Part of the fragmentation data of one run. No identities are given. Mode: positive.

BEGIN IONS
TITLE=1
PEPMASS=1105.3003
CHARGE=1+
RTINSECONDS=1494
325.306 16
341.858 10
667.619 9
847.222 17
867.476 14
885.731 20
974.725 50
988.532 29
1015.596 11
1021.304 21
1028.845 10
1048.647 46
1049.703 11
1056.884 17
1060.634 30
1062.587 18
1064.469 8
1069.576 38
1070.382 9
1074.693 63
1076.848 22
1077.575 18
1079.850 9
1087.915 100
1088.761 60
1089.555 14
1095.769 29
1103.715 12
END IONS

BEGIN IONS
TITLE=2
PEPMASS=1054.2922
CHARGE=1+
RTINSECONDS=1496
147.065 37
149.044 61
207.032 30
221.084 95
222.087 17
225.042 38
239.094 20
266.997 29
281.050 100
282.051 28
283.048 20
285.008 18
299.061 45
300.060 15
301.059 9
326.961 13
341.017 53
342.018 24
343.015 21
355.069 76
356.070 37
357.068 32
359.027 27
361.025 14
400.984 15
402.980 9
415.035 19
417.032 10
END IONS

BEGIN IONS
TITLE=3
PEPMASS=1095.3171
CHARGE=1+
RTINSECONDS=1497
375.153 11
964.218 14
1011.334 14
1028.292 21
1035.276 54
1036.516 34
1037.713 20
1059.981 18
1075.122 23
1075.898 68
1078.412 100
1079.932 13
1083.558 25
END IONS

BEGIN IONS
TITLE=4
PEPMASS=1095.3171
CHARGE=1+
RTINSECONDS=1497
705.661 17
843.537 9
920.235 29
975.123 56
976.619 22
1059.351 39
1065.759 20
1073.564 24
1074.763 100
1075.865 40
1077.297 25
1077.957 19
1078.671 23
END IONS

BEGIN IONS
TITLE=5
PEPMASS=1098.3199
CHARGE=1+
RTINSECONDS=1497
601.819 13
936.829 13
955.455 17
1038.191 100
1061.596 81
1067.551 23
1074.313 26
1080.937 15
END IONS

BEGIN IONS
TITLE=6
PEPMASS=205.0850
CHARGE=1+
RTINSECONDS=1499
97.025 26
104.070 88
105.926 27
118.968 24
205.088 100
END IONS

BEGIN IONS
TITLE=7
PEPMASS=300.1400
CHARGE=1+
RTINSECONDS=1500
81.011 100
106.111 33
119.021 34
168.156 74
184.208 28
241.994 74
254.211 39
257.201 66
263.872 74
264.842 77
266.276 100
270.971 69
END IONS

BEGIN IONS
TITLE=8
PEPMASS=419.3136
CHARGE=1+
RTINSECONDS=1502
85.084 25
127.062 88
149.030 51
275.117 100
293.234 41
401.378 6
END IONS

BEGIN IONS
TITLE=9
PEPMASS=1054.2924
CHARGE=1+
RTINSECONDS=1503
147.065 34
149.044 59
207.031 29
209.012 8
221.084 95
222.084 13
225.042 41
226.043 8
239.094 13
266.998 23
281.050 96
282.051 29
285.009 29
299.060 47
300.061 13
326.964 12
341.017 69
342.018 24
344.973 8
355.069 100
356.070 43
359.027 22
360.026 11
400.985 12
401.982 13
415.036 34
416.038 15
429.084 10
END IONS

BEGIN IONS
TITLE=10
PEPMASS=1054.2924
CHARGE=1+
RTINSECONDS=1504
147.065 26
149.044 45
207.032 25
221.084 79
225.042 34
239.094 16
266.999 25
281.050 90
285.009 25
299.061 40
326.965 14
341.017 63
344.975 10
355.069 100
359.028 29
400.983 20
415.034 30
429.086 12
END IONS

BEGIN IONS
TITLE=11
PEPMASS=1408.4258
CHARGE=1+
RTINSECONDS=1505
535.335 9
548.829 10
838.926 9
1076.960 22
1235.283 14
1236.078 13
1249.026 11
1275.470 12
1283.031 9
1291.267 11
1291.962 11
1295.933 14
1320.804 23
1323.856 7
1324.613 11
1327.578 6
1349.037 10
1350.705 11
1351.577 9
1352.276 6
1353.104 10
1355.924 16
1357.960 10
1372.220 17
1373.713 33
1390.971 24
1392.064 100
1392.813 7
END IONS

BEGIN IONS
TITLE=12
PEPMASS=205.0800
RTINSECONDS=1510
104.070 100
105.073 78
179.120 40
END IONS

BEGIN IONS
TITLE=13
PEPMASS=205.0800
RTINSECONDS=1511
104.087 12
105.028 17
148.983 100
163.946 32
187.054 6
END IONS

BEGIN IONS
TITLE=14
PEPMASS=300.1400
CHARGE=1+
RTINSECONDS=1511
104.988 19
153.113 45
172.074 18
224.116 53
240.989 18
242.241 17
242.979 35
256.169 25
257.841 65
263.933 15
267.071 21
268.219 18
271.161 14
272.051 10
282.210 100
END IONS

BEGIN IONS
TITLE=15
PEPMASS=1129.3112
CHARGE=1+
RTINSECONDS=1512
147.065 35
149.044 65
207.032 34
221.084 100
222.084 22
225.042 47
239.095 20
266.998 31
281.050 87
282.051 24
283.047 17
285.009 26
299.061 43
300.061 12
341.017 79
342.018 29
343.015 25
355.069 77
356.070 31
357.067 25
359.027 36
360.028 14
361.026 13
400.983 18
402.981 12
415.035 20
416.036 12
429.087 13
END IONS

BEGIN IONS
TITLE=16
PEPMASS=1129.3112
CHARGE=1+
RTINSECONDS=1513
147.065 34
149.045 61
207.032 32
221.084 100
222.084 21
225.042 49
226.042 10
239.095 19
266.998 30
281.051 86
282.051 28
285.009 28
286.009 9
299.061 40
300.061 13
326.965 13
341.017 82
342.018 36
344.976 11
355.069 81
356.070 36
359.028 39
360.028 16
400.984 22
401.984 12
415.036 24
416.037 14
429.088 15
END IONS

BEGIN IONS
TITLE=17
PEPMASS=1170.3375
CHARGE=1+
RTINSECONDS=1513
520.452 28
1029.488 19
1091.276 19
1110.588 63
1132.651 97
1134.770 15
1152.845 100
1153.716 50
END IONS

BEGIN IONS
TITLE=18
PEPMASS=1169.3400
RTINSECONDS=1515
730.505 24
867.660 44
1026.433 25
1078.293 33
1125.180 22
1129.787 44
1131.516 18
1151.678 100
END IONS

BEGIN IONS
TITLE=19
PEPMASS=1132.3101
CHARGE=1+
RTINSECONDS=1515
147.065 41
149.044 80
207.032 36
221.084 100
222.084 41
223.080 42
225.042 50
227.038 21
239.094 25
266.998 26
281.051 76
282.050 37
283.047 49
285.008 28
299.060 36
300.061 22
301.058 21
341.017 61
342.016 37
343.015 52
355.069 59
356.069 44
357.066 58
358.067 18
359.029 27
360.028 16
361.024 29
417.034 23
END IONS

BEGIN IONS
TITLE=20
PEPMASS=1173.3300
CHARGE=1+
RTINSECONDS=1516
354.839 28
698.047 20
740.753 29
939.530 36
943.407 100
1134.717 73
1154.905 55
1155.942 32
1158.868 33
END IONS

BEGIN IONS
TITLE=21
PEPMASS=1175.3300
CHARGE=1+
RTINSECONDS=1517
340.997 43
430.111 29
490.352 42
579.130 37
1039.274 33
1090.027 49
1090.702 34
1096.887 47
1115.650 63
1116.368 43
1121.753 50
1131.609 100
1133.878 54
1136.960 38
1139.495 56
1144.940 79
1145.675 19
1156.576 24
1157.717 82
1158.874 23
1160.934 21
END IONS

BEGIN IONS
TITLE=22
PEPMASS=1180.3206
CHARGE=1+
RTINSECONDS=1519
238.889 12
300.061 15
509.359 8
713.723 8
886.042 10
988.577 7
1022.812 8
1049.204 21
1062.640 16
1091.451 19
1096.068 5
1121.086 20
1121.785 17
1123.817 21
1136.453 10
1139.220 10
1145.511 8
1146.222 12
1147.890 12
1152.063 13
1156.556 7
1157.387 8
1162.845 84
1163.615 100
END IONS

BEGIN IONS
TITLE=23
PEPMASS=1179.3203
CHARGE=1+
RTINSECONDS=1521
102.977 79
184.859 93
203.088 79
243.784 73
515.259 91
536.105 97
558.030 89
648.301 88
712.075 88
717.572 99
767.646 100
804.408 98
854.289 94
861.318 87
963.880 84
END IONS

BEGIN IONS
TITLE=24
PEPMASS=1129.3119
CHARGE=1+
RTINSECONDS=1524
147.065 31
149.044 57
207.032 31
209.011 10
221.084 100
222.084 26
225.042 48
239.095 17
266.998 23
268.003 6
281.050 87
282.052 24
285.010 28
299.061 42
300.063 11
326.965 13
341.017 76
342.018 29
344.973 14
355.069 75
356.070 34
359.027 43
360.032 9
400.984 21
401.983 12
415.038 20
416.037 12
429.090 17
END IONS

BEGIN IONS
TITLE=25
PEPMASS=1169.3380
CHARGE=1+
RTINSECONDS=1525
1110.190 10
1112.662 6
1119.866 20
1134.788 9
1135.668 14
1152.872 100
1153.748 26
END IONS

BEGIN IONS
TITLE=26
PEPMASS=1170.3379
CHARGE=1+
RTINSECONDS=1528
93.892 46
102.019 46
104.067 55
157.088 60
173.100 57
357.334 54
365.182 60
422.084 57
516.598 69
545.631 61
853.321 64
1153.779 100
END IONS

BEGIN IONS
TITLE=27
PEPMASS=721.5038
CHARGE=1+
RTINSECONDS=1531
117.989 21
125.091 23
148.018 26
161.130 21
177.125 22
383.468 28
397.274 100
467.408 27
595.339 41
698.636 22
END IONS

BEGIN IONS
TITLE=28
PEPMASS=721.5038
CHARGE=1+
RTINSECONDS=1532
196.896 13
396.441 9
397.266 94
445.346 9
454.280 14
469.093 13
537.563 9
546.241 19
580.332 12
594.432 16
595.342 87
596.461 11
605.049 21
606.030 12
621.187 13
623.189 15
636.240 49
637.286 24
638.566 18
639.617 15
660.976 9
661.617 34
663.342 38
685.659 27
702.553 13
703.527 100
704.506 48
712.718 9
END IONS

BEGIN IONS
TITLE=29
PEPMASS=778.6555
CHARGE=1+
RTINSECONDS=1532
123.140 5
164.170 6
193.017 12
209.011 18
221.048 100
225.006 11
227.023 9
237.042 91
239.058 40
253.037 32
255.054 9
271.044 6
309.336 6
461.543 5
491.326 6
544.793 5
693.805 5
END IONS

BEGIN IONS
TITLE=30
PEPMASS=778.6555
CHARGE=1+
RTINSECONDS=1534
731.561 5
743.543 100
760.607 10
761.585 17
END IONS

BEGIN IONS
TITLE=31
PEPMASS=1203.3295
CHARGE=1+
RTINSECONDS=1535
147.065 38
149.044 64
207.032 31
208.034 8
221.084 100
222.084 19
225.042 47
239.093 14
266.998 33
267.996 12
281.050 95
282.051 23
285.009 29
299.061 51
300.063 14
324.985 8
326.966 20
341.017 76
342.018 20
344.975 14
355.070 54
356.069 22
359.028 38
360.028 12
400.983 23
415.036 16
416.039 13
429.087 8
END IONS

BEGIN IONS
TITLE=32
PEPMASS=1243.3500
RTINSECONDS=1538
1111.317 9
1207.162 19
1207.891 15
1224.939 100
1226.188 43
END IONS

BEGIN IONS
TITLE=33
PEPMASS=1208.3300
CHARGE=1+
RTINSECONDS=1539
267.002 17
281.003 61
281.993 49
283.056 56
284.042 16
340.983 41
341.909 19
342.964 49
344.021 27
345.053 20
355.004 43
355.989 50
356.962 83
357.993 50
358.995 25
429.078 28
430.118 57
431.071 100
431.995 72
433.052 50
434.182 16
503.021 19
504.039 27
504.960 35
506.002 37
507.006 39
1175.151 14
1190.941 22
END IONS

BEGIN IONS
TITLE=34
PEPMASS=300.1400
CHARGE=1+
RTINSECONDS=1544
110.963 14
149.079 11
199.012 17
232.226 47
239.902 80
241.174 9
242.139 13
243.067 59
262.268 13
283.173 100
END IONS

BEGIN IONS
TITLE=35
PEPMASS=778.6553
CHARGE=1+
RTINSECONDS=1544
146.013 5
177.111 5
193.017 14
209.011 20
221.047 100
225.007 13
227.022 6
233.103 5
237.042 80
239.057 32
253.036 32
254.097 5
255.053 7
274.171 5
415.094 5
473.332 6
482.369 4
521.271 4
682.138 4
END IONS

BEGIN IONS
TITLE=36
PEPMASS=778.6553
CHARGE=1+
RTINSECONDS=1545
731.462 7
743.525 100
760.652 11
761.519 18
END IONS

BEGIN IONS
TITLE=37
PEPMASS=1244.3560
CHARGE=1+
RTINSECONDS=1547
844.636 13
991.453 4
999.694 4
1101.543 9
1111.866 7
1124.823 7
1128.606 4
1183.677 9
1186.527 19
1195.793 5
1198.951 13
1212.757 10
1214.800 7
1225.937 100
1226.919 76
END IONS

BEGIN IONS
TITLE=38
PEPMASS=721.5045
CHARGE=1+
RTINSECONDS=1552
124.064 16
213.217 14
297.723 15
343.053 56
397.269 24
411.389 16
469.194 97
487.738 15
595.334 100
611.616 15
END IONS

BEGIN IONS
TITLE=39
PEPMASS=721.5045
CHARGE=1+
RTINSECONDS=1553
397.310 17
469.273 15
595.287 100
596.318 12
608.716 4
636.325 9
660.959 7
663.631 7
674.599 4
685.561 4
702.873 7
703.786 23
704.678 5
END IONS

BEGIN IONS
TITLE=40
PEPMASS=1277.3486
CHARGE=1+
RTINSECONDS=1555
147.065 34
149.044 62
207.031 24
221.084 100
222.083 8
225.042 54
239.095 19
247.246 6
266.998 23
268.001 7
281.050 81
282.051 20
285.009 33
299.061 42
300.061 8
326.964 11
341.017 66
342.018 22
344.975 8
355.069 57
356.070 23
359.027 34
360.028 8
400.986 12
401.988 8
415.037 15
416.037 9
429.082 7
END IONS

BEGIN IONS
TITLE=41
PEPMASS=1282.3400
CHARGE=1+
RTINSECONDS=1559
280.961 36
282.080 12
283.020 35
285.093 14
326.936 33
328.937 13
341.114 30
341.967 34
342.991 25
344.144 13
355.123 69
356.164 50
357.055 100
358.125 36
359.171 19
360.111 12
429.066 39
430.148 45
431.109 83
432.157 56
433.065 23
503.158 24
504.209 15
505.071 29
506.144 38
507.072 24
1025.593 12
1264.966 22
END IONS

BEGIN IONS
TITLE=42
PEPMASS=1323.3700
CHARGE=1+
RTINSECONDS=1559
295.998 6
356.113 12
1147.605 10
1169.481 17
1191.397 7
1217.805 15
1230.287 12
1238.336 43
1260.926 12
1263.578 19
1266.004 14
1267.886 55
1268.983 19
1281.207 31
1281.900 14
1284.030 32
1286.667 45
1287.535 36
1304.838 100
1305.731 7
END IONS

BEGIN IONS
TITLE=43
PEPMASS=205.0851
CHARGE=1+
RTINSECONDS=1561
104.070 72
105.073 40
183.924 24
205.086 100
END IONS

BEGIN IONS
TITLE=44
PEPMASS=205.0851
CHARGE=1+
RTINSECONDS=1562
104.089 27
105.053 15
146.846 5
149.030 100
164.015 9
END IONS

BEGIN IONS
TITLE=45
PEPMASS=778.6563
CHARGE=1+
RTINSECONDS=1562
133.085 4
168.107 5
171.119 4
187.178 5
193.015 8
209.011 22
221.048 100
225.006 9
227.021 8
237.042 85
239.058 49
253.038 30
255.052 8
258.158 4
271.045 6
294.765 4
356.832 4
402.165 5
437.278 5
474.865 4
507.451 4
559.859 5
563.674 4
627.879 4
738.078 4
758.495 4
END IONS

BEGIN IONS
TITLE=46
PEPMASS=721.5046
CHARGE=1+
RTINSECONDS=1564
96.920 29
106.879 28
215.115 29
266.892 26
267.163 27
283.796 28
322.094 27
326.320 25
343.054 49
344.221 28
411.982 31
465.937 28
469.193 100
595.332 85
636.379 35
END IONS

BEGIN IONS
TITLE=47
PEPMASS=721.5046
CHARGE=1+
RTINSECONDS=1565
238.972 8
397.392 26
436.493 7
442.306 6
468.939 14
561.583 7
573.199 8
575.389 8
579.254 7
580.482 8
581.524 11
594.459 16
595.419 100
596.544 12
604.074 13
605.656 8
636.232 28
638.141 6
661.462 24
663.508 28
664.308 9
675.441 7
677.640 9
685.653 18
702.774 12
703.651 26
704.647 8
712.648 9
END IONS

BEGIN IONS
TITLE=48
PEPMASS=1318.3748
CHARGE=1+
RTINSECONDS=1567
486.668 6
935.203 13
1004.821 10
1185.771 8
1201.799 19
1210.157 31
1234.788 36
1254.272 8
1259.034 11
1260.714 36
1268.089 20
1270.878 17
1276.374 10
1282.804 27
1301.031 100
1301.973 46
1302.955 6
END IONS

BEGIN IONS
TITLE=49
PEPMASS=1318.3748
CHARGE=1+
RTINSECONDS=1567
986.613 5
1140.442 11
1151.513 17
1182.301 5
1185.715 37
1186.974 8
1189.792 14
1217.020 9
1258.593 38
1259.832 21
1260.856 22
1261.528 11
1262.513 12
1272.891 13
1280.271 15
1282.082 25
1285.940 12
1290.057 13
1300.050 100
1301.041 17
1302.141 42
1316.434 13
END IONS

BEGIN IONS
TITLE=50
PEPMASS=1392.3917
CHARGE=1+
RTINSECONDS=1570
354.794 6
542.853 5
688.618 10
873.666 9
897.382 7
1035.935 7
1259.625 13
1260.798 13
1295.772 25
1306.922 10
1307.625 26
1327.046 30
1332.222 8
1334.378 13
1340.224 15
1342.829 5
1355.215 26
1357.166 26
1364.299 12
1373.899 59
1374.778 100
END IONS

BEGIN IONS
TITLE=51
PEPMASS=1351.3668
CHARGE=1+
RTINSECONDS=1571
147.065 39
149.044 69
207.032 39
209.011 13
221.084 100
222.084 17
225.042 65
226.042 9
239.095 16
266.998 30
281.051 87
282.052 23
283.048 15
285.009 36
299.061 40
326.964 16
341.017 75
342.017 29
343.017 15
344.976 12
355.069 67
356.071 15
357.067 19
359.027 33
360.029 12
361.028 8
400.983 22
415.036 18
END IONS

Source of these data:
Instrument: LTQ Velos ETD
Study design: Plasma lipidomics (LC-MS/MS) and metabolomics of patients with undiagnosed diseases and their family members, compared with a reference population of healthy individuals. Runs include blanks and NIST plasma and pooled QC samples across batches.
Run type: blank
Method: LC-MS/MS lipidomics, positive mode
Data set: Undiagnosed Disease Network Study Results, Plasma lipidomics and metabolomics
